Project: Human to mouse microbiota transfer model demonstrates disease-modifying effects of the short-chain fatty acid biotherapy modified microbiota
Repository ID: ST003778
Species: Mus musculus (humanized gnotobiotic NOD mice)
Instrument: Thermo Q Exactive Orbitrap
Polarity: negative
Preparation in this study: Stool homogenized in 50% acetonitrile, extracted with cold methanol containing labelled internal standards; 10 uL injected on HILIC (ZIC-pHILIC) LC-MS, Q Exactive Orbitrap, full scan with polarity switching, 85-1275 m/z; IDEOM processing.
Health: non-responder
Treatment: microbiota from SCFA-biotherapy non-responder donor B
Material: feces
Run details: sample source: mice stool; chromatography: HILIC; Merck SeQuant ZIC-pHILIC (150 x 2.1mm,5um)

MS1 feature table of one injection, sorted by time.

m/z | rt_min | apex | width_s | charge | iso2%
130.0870 | 5.09 | 3.6e5 | 11 | - | -
375.1776 | 5.10 | 2.6e6 | 30 | - | -
304.1337 | 5.10 | 1.8e6 | 20 | - | -
236.0562 | 5.10 | 1.7e6 | 27 | - | -
237.0773 | 5.10 | 6.3e5 | 29 | - | -
387.1778 | 5.10 | 6.1e5 | 10 | - | -
260.1136 | 5.10 | 5.9e5 | 64 | - | -
354.2728 | 5.10 | 5.8e5 | 16 | - | -
480.3085 | 5.10 | 5.5e5 | 23 | - | -
329.2329 | 5.10 | 5.5e5 | 35 | - | -
291.0872 | 5.10 | 3.8e5 | 5 | - | -
293.1507 | 5.12 | 1.9e6 | 35 | - | -
339.0717 | 5.12 | 7.6e5 | 29 | - | -
257.1390 | 5.12 | 7.0e5 | 17 | - | -
556.3244 | 5.12 | 6.7e5 | 34 | - | -
609.1448 | 5.12 | 6.1e5 | 24 | - | -
389.2701 | 5.12 | 5.8e5 | 15 | - | -
351.1081 | 5.12 | 5.3e5 | 32 | - | -
274.1294 | 5.12 | 4.4e5 | 22 | - | -
286.1752 | 5.13 | 2.4e6 | 24 | - | -
313.1083 | 5.13 | 9.3e5 | 48 | - | -
337.0916 | 5.13 | 8.3e5 | 32 | - | -
318.0981 | 5.13 | 7.1e5 | 25 | - | -
255.0872 | 5.13 | 6.0e5 | 21 | - | -
324.1087 | 5.13 | 6.0e5 | 34 | - | -
369.2641 | 5.13 | 5.9e5 | 14 | - | -
254.2206 | 5.13 | 5.8e5 | 12 | - | -
448.1615 | 5.13 | 5.6e5 | 23 | - | -
280.1185 | 5.13 | 5.6e5 | 33 | - | -
267.0871 | 5.13 | 5.4e5 | 25 | - | -
399.2744 | 5.13 | 5.0e5 | 15 | - | -
369.1180 | 5.13 | 4.8e5 | 21 | - | -
206.0821 | 5.13 | 4.6e5 | 17 | - | -
279.2739 | 5.13 | 4.3e5 | 7 | - | -
297.0410 | 5.13 | 4.0e5 | 6 | - | -
399.1916 | 5.15 | 9.6e5 | 21 | - | -
239.0925 | 5.15 | 4.2e5 | 25 | - | -
285.1336 | 5.15 | 4.1e5 | 42 | - | -
290.1036 | 5.16 | 7.5e5 | 24 | - | -
281.1294 | 5.16 | 6.9e5 | 25 | - | -
439.1866 | 5.16 | 6.6e5 | 5 | - | -
272.1612 | 5.16 | 6.2e5 | 27 | - | -
619.4203 | 5.16 | 5.8e5 | 45 | - | -
376.1810 | 5.16 | 5.0e5 | 25 | - | -
159.1025 | 5.16 | 4.8e5 | 7 | - | -
337.1094 | 5.16 | 4.7e5 | 25 | - | -
367.2118 | 5.16 | 3.9e5 | 10 | - | -
178.5953 | 5.16 | 3.7e5 | 14 | - | -
348.1086 | 5.18 | 7.8e5 | 24 | - | -
183.0297 | 5.18 | 6.0e5 | 20 | - | -
279.0512 | 5.18 | 4.6e5 | 28 | - | -
321.0979 | 5.18 | 4.6e5 | 5 | - | -
276.0878 | 5.18 | 4.6e5 | 18 | - | -
501.3565 | 5.18 | 4.0e5 | 10 | - | -
371.0969 | 5.18 | 3.8e5 | 14 | - | -
244.0823 | 5.20 | 1.7e6 | 31 | - | -
215.1398 | 5.20 | 1.6e6 | 21 | - | -
486.3302 | 5.20 | 6.5e5 | 22 | - | -
361.0924 | 5.20 | 5.8e5 | 21 | - | -
396.1016 | 5.20 | 5.3e5 | 35 | - | -
329.1356 | 5.20 | 4.5e5 | 19 | - | -
476.2240 | 5.20 | 4.0e5 | 15 | - | -
280.0824 | 5.21 | 6.0e5 | 21 | - | -
243.0877 | 5.21 | 5.5e5 | 26 | - | -
457.3338 | 5.21 | 5.1e5 | 34 | - | -
235.0617 | 5.21 | 4.9e5 | 58 | - | -
286.0930 | 5.21 | 4.1e5 | 58 | - | -
351.0719 | 5.21 | 3.8e5 | 15 | - | -
181.0689 | 5.21 | 3.6e5 | 7 | - | -
380.1819 | 5.21 | 3.5e5 | 18 | - | -
165.0919 | 5.21 | 3.4e5 | 6 | - | -
325.0932 | 5.23 | 1.4e6 | 33 | - | -
367.1026 | 5.23 | 1.1e6 | 30 | - | -
355.1026 | 5.23 | 6.8e5 | 20 | - | -
353.1039 | 5.23 | 6.6e5 | 35 | - | -
363.0718 | 5.23 | 5.8e5 | 19 | - | -
443.3521 | 5.23 | 5.1e5 | 32 | - | -
265.1192 | 5.23 | 4.6e5 | 65 | - | -
270.1101 | 5.23 | 4.5e5 | 17 | - | -
340.1393 | 5.23 | 4.4e5 | 9 | - | -
236.0925 | 5.23 | 4.4e5 | 25 | - | -
413.1081 | 5.23 | 4.3e5 | 23 | - | -
309.0617 | 5.23 | 4.1e5 | 22 | - | -
127.0763 | 5.23 | 3.9e5 | 23 | - | -
270.1440 | 5.23 | 3.7e5 | 23 | - | -
202.1083 | 5.23 | 3.4e5 | 56 | - | -
293.0668 | 5.24 | 1.6e6 | 29 | - | -
311.0771 | 5.24 | 1.3e6 | 34 | - | -
259.1299 | 5.24 | 1.1e6 | 20 | - | -
281.0666 | 5.24 | 1.0e6 | 26 | - | -
283.0821 | 5.24 | 9.4e5 | 15 | - | -
214.0719 | 5.24 | 4.6e5 | 18 | - | -
305.0670 | 5.24 | 4.5e5 | 25 | - | -
304.0832 | 5.24 | 4.0e5 | 7 | - | -
215.1034 | 5.24 | 3.9e5 | 54 | - | -
352.1042 | 5.24 | 3.9e5 | 25 | - | -
344.1815 | 5.24 | 3.8e5 | 48 | - | -
277.1217 | 5.24 | 3.7e5 | 55 | - | -
359.1252 | 5.24 | 3.7e5 | 13 | - | -
302.1719 | 5.26 | 7.9e5 | 27 | - | -
269.1026 | 5.26 | 7.9e5 | 26 | - | -
554.1393 | 5.26 | 4.3e5 | 15 | - | -
331.1916 | 5.26 | 4.0e5 | 15 | - | -
222.0770 | 5.26 | 3.9e5 | 57 | - | -
334.1285 | 5.26 | 3.5e5 | 9 | - | -
90.9712 | 5.26 | 3.2e5 | 31 | - | -
269.1392 | 5.27 | 1.7e6 | 31 | - | -
240.0874 | 5.27 | 9.2e5 | 25 | - | -
270.0976 | 5.27 | 7.4e5 | 22 | - | -
216.0334 | 5.27 | 5.4e5 | 19 | - | -
459.3754 | 5.27 | 5.4e5 | 42 | - | -
343.1964 | 5.27 | 5.3e5 | 19 | - | -
475.3711 | 5.27 | 5.2e5 | 57 | - | -
597.1442 | 5.27 | 5.2e5 | 15 | - | -
397.1126 | 5.27 | 4.6e5 | 15 | - | -
96.9696 | 5.27 | 4.2e5 | 63 | - | -
250.1081 | 5.27 | 4.2e5 | 15 | - | -
379.1498 | 5.27 | 3.1e5 | 10 | - | -
295.0822 | 5.29 | 1.9e6 | 68 | - | -
159.1024 | 5.29 | 3.7e5 | 26 | - | -
575.4304 | 5.29 | 3.2e5 | 18 | - | -
185.0818 | 5.29 | 3.0e5 | 9 | - | -
341.0872 | 5.30 | 9.0e5 | 30 | - | -
228.0874 | 5.30 | 6.1e5 | 70 | - | -
364.1404 | 5.30 | 3.4e5 | 6 | - | -
258.0850 | 5.32 | 1.8e6 | 50 | - | -
490.3613 | 5.32 | 1.4e6 | 61 | - | -
292.0827 | 5.32 | 4.7e5 | 25 | - | -
283.1304 | 5.32 | 4.5e5 | 48 | - | -
321.0970 | 5.32 | 4.1e5 | 7 | - | -
287.0925 | 5.32 | 3.0e5 | 34 | - | -
326.1241 | 5.32 | 2.8e5 | 8 | - | -
329.1827 | 5.33 | 4.1e5 | 50 | - | -
191.0568 | 5.33 | 3.6e5 | 4 | - | -
323.6261 | 5.33 | 3.5e5 | 37 | - | -
299.1274 | 5.35 | 3.7e5 | 13 | - | -
308.0766 | 5.35 | 3.6e5 | 18 | - | -
186.1134 | 5.35 | 3.4e5 | 15 | - | -
188.0927 | 5.35 | 3.3e5 | 9 | - | -
187.0973 | 5.35 | 3.3e5 | 15 | - | -
212.0561 | 5.35 | 2.7e5 | 18 | - | -
241.0829 | 5.36 | 7.5e5 | 32 | - | -
230.1031 | 5.36 | 4.3e5 | 63 | - | -
235.1086 | 5.36 | 4.1e5 | 24 | - | -
209.1181 | 5.36 | 3.7e5 | 5 | - | -
254.2205 | 5.36 | 3.6e5 | 14 | - | -
123.9019 | 5.38 | 1.0e6 | 69 | - | -
312.1079 | 5.38 | 5.2e5 | 60 | - | -
298.0692 | 5.38 | 4.8e5 | 55 | - | -
173.0453 | 5.38 | 3.2e5 | 6 | - | -
491.3662 | 5.38 | 2.9e5 | 45 | - | -
279.0995 | 5.38 | 2.9e5 | 15 | - | -
198.0769 | 5.39 | 9.6e5 | 63 | - | -
133.0582 | 5.39 | 4.4e5 | 36 | - | -
296.0854 | 5.39 | 2.9e5 | 7 | - | -
199.0975 | 5.39 | 2.9e5 | 46 | - | -
271.0709 | 5.41 | 3.5e5 | 19 | - | -
238.0438 | 5.41 | 3.0e5 | 11 | - | -
433.3322 | 5.41 | 2.8e5 | 16 | - | -
125.8997 | 5.42 | 6.7e5 | 68 | - | -
305.0434 | 5.42 | 5.0e5 | 27 | - | -
415.1867 | 5.42 | 3.8e5 | 60 | - | -
284.0771 | 5.42 | 2.8e5 | 7 | - | -
380.0985 | 5.42 | 2.8e5 | 24 | - | -
143.0712 | 5.44 | 7.5e5 | 49 | - | -
183.1024 | 5.45 | 3.3e5 | 24 | - | -
299.1278 | 5.45 | 2.8e5 | 6 | - | -
216.0874 | 5.45 | 2.8e5 | 7 | - | -
409.1762 | 5.47 | 3.7e5 | 23 | - | -
263.0707 | 5.47 | 2.9e5 | 20 | - | -
455.3188 | 5.47 | 2.8e5 | 13 | - | -
326.1242 | 5.48 | 3.8e5 | 15 | - | -
141.0557 | 5.48 | 2.7e5 | 6 | - | -
223.1338 | 5.50 | 3.0e5 | 8 | - | -
343.1512 | 5.50 | 2.8e5 | 6 | - | -
379.1238 | 5.51 | 2.8e5 | 11 | - | -
267.1233 | 5.53 | 1.5e6 | 58 | - | -
166.0541 | 5.53 | 1.1e6 | 145 | - | -
287.1497 | 5.54 | 2.1e6 | 54 | - | -
284.1479 | 5.54 | 4.8e5 | 25 | - | -
320.0775 | 5.57 | 3.1e5 | 8 | - | -
189.0403 | 5.60 | 2.9e5 | 16 | - | -
288.1549 | 5.65 | 7.0e5 | 63 | - | -
258.0981 | 5.65 | 5.4e5 | 67 | - | -
169.0981 | 5.66 | 3.5e5 | 54 | - | -
207.1026 | 5.68 | 3.7e5 | 51 | - | -
224.0561 | 5.71 | 4.8e5 | 26 | - | -
296.1136 | 5.71 | 4.1e5 | 51 | - | -
367.2120 | 5.71 | 3.7e5 | 45 | - | -
287.0564 | 5.71 | 3.6e5 | 25 | - | -
316.1671 | 5.71 | 3.6e5 | 14 | - | -
315.0992 | 5.71 | 3.3e5 | 15 | - | -
175.0974 | 5.71 | 2.9e5 | 23 | - | -
257.1135 | 5.71 | 2.7e5 | 5 | - | -
330.2031 | 5.72 | 4.5e5 | 16 | - | -
203.1287 | 5.74 | 1.0e6 | 8 | - | -
343.2132 | 5.74 | 8.9e5 | 13 | - | -
272.0930 | 5.74 | 7.5e5 | 18 | - | -
351.0716 | 5.74 | 4.3e5 | 34 | - | -
357.2139 | 5.74 | 3.2e5 | 23 | - | -
147.0451 | 5.74 | 3.0e5 | 7 | - | -
298.1302 | 5.74 | 2.9e5 | 16 | - | -
229.1553 | 5.76 | 2.2e6 | 8 | - | -
263.1401 | 5.76 | 6.4e5 | 13 | - | -
167.0200 | 5.76 | 4.9e5 | 19 | - | -
273.1707 | 5.76 | 4.8e5 | 15 | - | -
345.2278 | 5.76 | 4.5e5 | 16 | - | -
261.1264 | 5.76 | 4.0e5 | 10 | - | -
638.3106 | 5.76 | 3.2e5 | 20 | - | -
281.1395 | 5.76 | 3.1e5 | 10 | - | -
427.2324 | 5.76 | 2.8e5 | 4 | - | -
288.0548 | 5.76 | 2.8e5 | 24 | - | -
229.1081 | 5.76 | 2.8e5 | 38 | - | -
115.0763 | 5.77 | 1.2e6 | 9 | - | -
353.1716 | 5.77 | 3.3e5 | 32 | - | -
296.1325 | 5.77 | 3.3e5 | 10 | - | -
393.1658 | 5.77 | 3.1e5 | 28 | - | -
314.0672 | 5.77 | 3.0e5 | 19 | - | -
252.0597 | 5.79 | 9.6e5 | 15 | - | -
327.1043 | 5.79 | 4.4e5 | 18 | - | -
300.1926 | 5.79 | 4.2e5 | 21 | - | -
207.0665 | 5.79 | 4.1e5 | 50 | - | -
299.1281 | 5.79 | 3.8e5 | 21 | - | -
340.1034 | 5.79 | 3.6e5 | 50 | - | -
424.2776 | 5.79 | 3.6e5 | 34 | - | -
149.0606 | 5.79 | 3.4e5 | 18 | - | -
361.1399 | 5.79 | 3.3e5 | 24 | - | -
321.0968 | 5.79 | 3.0e5 | 20 | - | -
346.0936 | 5.79 | 3.0e5 | 10 | - | -
424.1800 | 5.79 | 2.8e5 | 9 | - | -
370.0946 | 5.79 | 2.7e5 | 5 | - | -
129.0556 | 5.80 | 2.4e6 | 11 | - | -
201.1134 | 5.80 | 6.4e5 | 10 | - | -
216.0334 | 5.80 | 5.8e5 | 13 | - | -
256.0822 | 5.80 | 4.6e5 | 27 | - | -
222.0881 | 5.80 | 3.7e5 | 25 | - | -
321.0613 | 5.80 | 3.5e5 | 35 | - | -
323.1407 | 5.80 | 3.2e5 | 15 | - | -
298.1411 | 5.80 | 3.2e5 | 11 | - | -
287.0230 | 5.80 | 2.8e5 | 31 | - | -
408.1289 | 5.80 | 2.7e5 | 14 | - | -
217.0715 | 5.82 | 1.9e6 | 18 | - | -
267.0509 | 5.82 | 1.5e6 | 73 | - | -
209.0818 | 5.82 | 1.3e6 | 13 | - | -
195.0296 | 5.82 | 1.1e6 | 23 | - | -
303.0900 | 5.82 | 9.5e5 | 11 | - | -
138.0559 | 5.82 | 7.1e5 | 11 | - | -
297.0613 | 5.82 | 6.3e5 | 44 | - | -
297.1458 | 5.82 | 6.3e5 | 13 | - | -
163.0399 | 5.82 | 4.8e5 | 18 | - | -
304.0833 | 5.82 | 3.8e5 | 27 | - | -
392.1348 | 5.82 | 3.3e5 | 16 | - | -
540.2555 | 5.82 | 2.9e5 | 15 | - | -
178.0508 | 5.82 | 2.8e5 | 15 | - | -
301.0563 | 5.83 | 9.0e5 | 21 | - | -
399.1920 | 5.83 | 8.5e5 | 17 | - | -
299.0561 | 5.83 | 7.5e5 | 47 | - | -
195.0663 | 5.83 | 4.2e5 | 62 | - | -
152.0352 | 5.83 | 3.4e5 | 19 | - | -
448.1607 | 5.83 | 3.3e5 | 23 | - | -
206.0820 | 5.83 | 3.2e5 | 16 | - | -
249.0420 | 5.83 | 3.1e5 | 24 | - | -
257.1387 | 5.83 | 2.7e5 | 8 | - | -
315.1235 | 5.85 | 1.2e6 | 26 | - | -
213.0768 | 5.85 | 5.3e5 | 32 | - | -
299.0761 | 5.85 | 4.8e5 | 26 | - | -
183.0661 | 5.85 | 4.6e5 | 25 | - | -
322.1286 | 5.85 | 4.2e5 | 15 | - | -
265.0357 | 5.85 | 4.1e5 | 61 | - | -
153.0556 | 5.85 | 3.8e5 | 28 | - | -
236.0924 | 5.85 | 3.1e5 | 32 | - | -
174.9859 | 5.85 | 2.7e5 | 8 | - | -
253.0715 | 5.86 | 2.2e6 | 37 | - | -
250.0719 | 5.86 | 1.5e6 | 18 | 1 | -
294.0979 | 5.86 | 1.5e6 | 27 | - | -
256.1182 | 5.86 | 1.1e6 | 65 | - | -
285.0619 | 5.86 | 1.1e6 | 23 | - | -
353.0857 | 5.86 | 6.2e5 | 24 | - | -
181.0504 | 5.86 | 5.8e5 | 72 | - | -
265.0715 | 5.86 | 5.5e5 | 25 | - | -
208.0614 | 5.86 | 5.2e5 | 35 | - | -
394.1137 | 5.86 | 4.5e5 | 34 | - | -
189.0766 | 5.86 | 4.3e5 | 44 | - | -
380.1342 | 5.86 | 3.9e5 | 60 | - | -
363.1081 | 5.86 | 3.4e5 | 30 | - | -
371.0970 | 5.86 | 3.4e5 | 31 | - | -
275.0778 | 5.86 | 3.1e5 | 24 | - | -
150.0195 | 5.86 | 3.0e5 | 12 | - | -
369.1179 | 5.86 | 2.9e5 | 15 | - | -
130.0872 | 5.86 | 2.8e5 | 84 | - | -
231.0510 | 5.88 | 9.0e5 | 15 | - | -
153.0191 | 5.88 | 6.5e5 | 49 | - | -
252.0874 | 5.88 | 6.5e5 | 34 | - | -
180.0664 | 5.88 | 5.3e5 | 30 | - | -
217.1079 | 5.88 | 5.0e5 | 34 | - | -
192.0666 | 5.88 | 4.9e5 | 14 | - | -
308.0762 | 5.88 | 4.6e5 | 22 | - | -
284.0776 | 5.88 | 4.0e5 | 14 | - | -
311.1042 | 5.88 | 3.7e5 | 12 | - | -
365.2327 | 5.88 | 3.6e5 | 48 | - | -
127.0763 | 5.88 | 3.4e5 | 29 | - | -
223.1085 | 5.88 | 3.4e5 | 37 | - | -
227.1393 | 5.88 | 3.0e5 | 28 | - | -
243.0510 | 5.89 | 1.2e6 | 15 | - | -
405.0493 | 5.89 | 8.5e5 | 25 | - | -
283.0613 | 5.89 | 4.8e5 | 34 | - | -
263.0707 | 5.89 | 4.5e5 | 13 | - | -
276.0874 | 5.89 | 3.7e5 | 34 | - | -
396.1286 | 5.89 | 3.5e5 | 41 | - | -
261.1347 | 5.89 | 3.4e5 | 12 | - | -
150.0559 | 5.89 | 3.3e5 | 28 | - | -
233.0928 | 5.89 | 3.3e5 | 28 | - | -
361.1613 | 5.89 | 3.0e5 | 39 | - | -
205.0714 | 5.89 | 3.0e5 | 26 | - | -
378.1186 | 5.91 | 2.1e6 | 15 | 1 | -
179.0347 | 5.91 | 1.7e6 | 23 | - | -
186.0769 | 5.91 | 1.4e6 | 61 | - | -
184.0613 | 5.91 | 1.3e6 | 57 | - | -
307.0718 | 5.91 | 1.1e6 | 22 | - | -
241.0715 | 5.91 | 9.8e5 | 36 | - | -
238.0717 | 5.91 | 7.5e5 | 30 | - | -
343.1761 | 5.91 | 6.6e5 | 6 | - | -
262.0722 | 5.91 | 4.4e5 | 23 | - | -
274.1293 | 5.91 | 3.4e5 | 33 | - | -
326.1240 | 5.91 | 3.3e5 | 21 | - | -
137.0606 | 5.91 | 3.2e5 | 29 | - | -
247.0823 | 5.91 | 2.9e5 | 23 | - | -
337.1404 | 5.91 | 2.8e5 | 13 | - | -
131.0712 | 5.92 | 3.0e6 | 13 | - | -
237.0403 | 5.92 | 3.0e6 | 18 | - | -
395.0978 | 5.92 | 1.9e6 | 75 | - | -
103.0399 | 5.92 | 1.0e6 | 63 | - | -
209.0453 | 5.92 | 7.1e5 | 68 | - | -
259.0825 | 5.92 | 6.9e5 | 23 | - | -
164.0352 | 5.92 | 5.5e5 | 15 | - | -
225.0404 | 5.92 | 4.4e5 | 52 | - | -
354.1193 | 5.92 | 3.8e5 | 28 | - | -
340.1394 | 5.92 | 3.8e5 | 28 | - | -
193.0153 | 5.92 | 3.1e5 | 15 | - | -
303.0724 | 5.92 | 2.9e5 | 46 | - | -
135.0450 | 5.94 | 1.0e6 | 27 | - | -
313.0923 | 5.94 | 6.1e5 | 24 | - | -
242.0665 | 5.94 | 4.1e5 | 68 | - | -
366.1183 | 5.94 | 4.0e5 | 22 | - | -
212.0562 | 5.94 | 3.6e5 | 34 | - | -
254.0656 | 5.94 | 3.6e5 | 52 | - | -
215.0926 | 5.94 | 3.3e5 | 39 | - | -
203.0560 | 5.95 | 9.9e5 | 22 | - | -
324.0802 | 5.95 | 9.7e5 | 28 | - | -
144.0453 | 5.95 | 7.5e5 | 28 | - | -
202.0178 | 5.95 | 6.0e5 | 16 | - | -
194.0457 | 5.95 | 4.8e5 | 72 | - | -
413.1085 | 5.95 | 4.0e5 | 15 | - | -
159.1025 | 5.95 | 3.5e5 | 21 | - | -
318.1669 | 5.95 | 3.5e5 | 51 | - | -
317.0869 | 5.95 | 3.1e5 | 22 | - | -
348.1390 | 5.95 | 3.0e5 | 23 | - | -
319.5762 | 5.95 | 2.9e5 | 6 | - | -
164.0716 | 5.95 | 2.9e5 | 35 | - | -
319.1296 | 5.95 | 2.8e5 | 15 | - | -
301.0923 | 5.95 | 2.8e5 | 41 | - | -
343.1027 | 5.97 | 1.4e6 | 38 | - | -
231.1346 | 5.97 | 1.4e6 | 50 | - | -
210.0770 | 5.97 | 1.2e6 | 73 | - | -
238.0439 | 5.97 | 4.4e5 | 18 | - | -
298.0925 | 5.97 | 3.6e5 | 26 | - | -
141.0556 | 5.97 | 3.4e5 | 31 | - | -
319.0748 | 5.97 | 3.4e5 | 9 | - | -
200.0563 | 5.97 | 2.7e5 | 25 | - | -
190.0542 | 5.98 | 2.5e6 | 65 | 1 | -
121.0293 | 5.98 | 1.9e6 | 57 | - | -
300.1081 | 5.98 | 3.3e5 | 43 | - | -
380.0989 | 5.98 | 2.9e5 | 30 | - | -
225.1605 | 5.98 | 2.8e5 | 11 | - | -
250.1080 | 5.98 | 2.8e5 | 21 | - | -
353.0495 | 6.00 | 6.8e5 | 25 | - | -
270.0490 | 6.00 | 6.6e5 | 26 | - | -
247.1191 | 6.00 | 6.5e5 | 28 | - | -
315.1670 | 6.00 | 3.3e5 | 26 | - | -
305.0435 | 6.01 | 5.0e5 | 24 | - | -
267.0298 | 6.01 | 3.7e5 | 32 | - | -
339.1075 | 6.01 | 3.3e5 | 23 | - | -
322.1417 | 6.01 | 2.7e5 | 15 | - | -
215.0490 | 6.03 | 1.3e6 | 60 | - | -
265.0915 | 6.03 | 9.1e5 | 35 | - | -
243.1241 | 6.07 | 7.9e5 | 49 | - | -
206.0457 | 6.09 | 2.9e5 | 9 | - | -
176.0384 | 6.12 | 3.2e5 | 64 | - | -
159.0661 | 6.13 | 3.6e5 | 34 | - | -
203.1287 | 6.13 | 3.3e5 | 23 | - | -
291.0488 | 6.15 | 6.8e5 | 110 | - | -
258.1444 | 6.16 | 3.5e5 | 28 | - | -
188.0926 | 6.16 | 2.7e5 | 61 | - | -
303.0902 | 6.30 | 3.4e5 | 16 | - | -
307.0838 | 6.38 | 2.8e5 | 10 | - | -
565.2830 | 6.42 | 5.8e5 | 34 | - | -
482.2517 | 6.47 | 3.3e5 | 27 | - | -
465.3034 | 6.50 | 2.7e5 | 40 | - | -
289.1281 | 6.56 | 3.6e5 | 27 | - | -
379.0124 | 6.57 | 6.7e5 | 56 | - | -
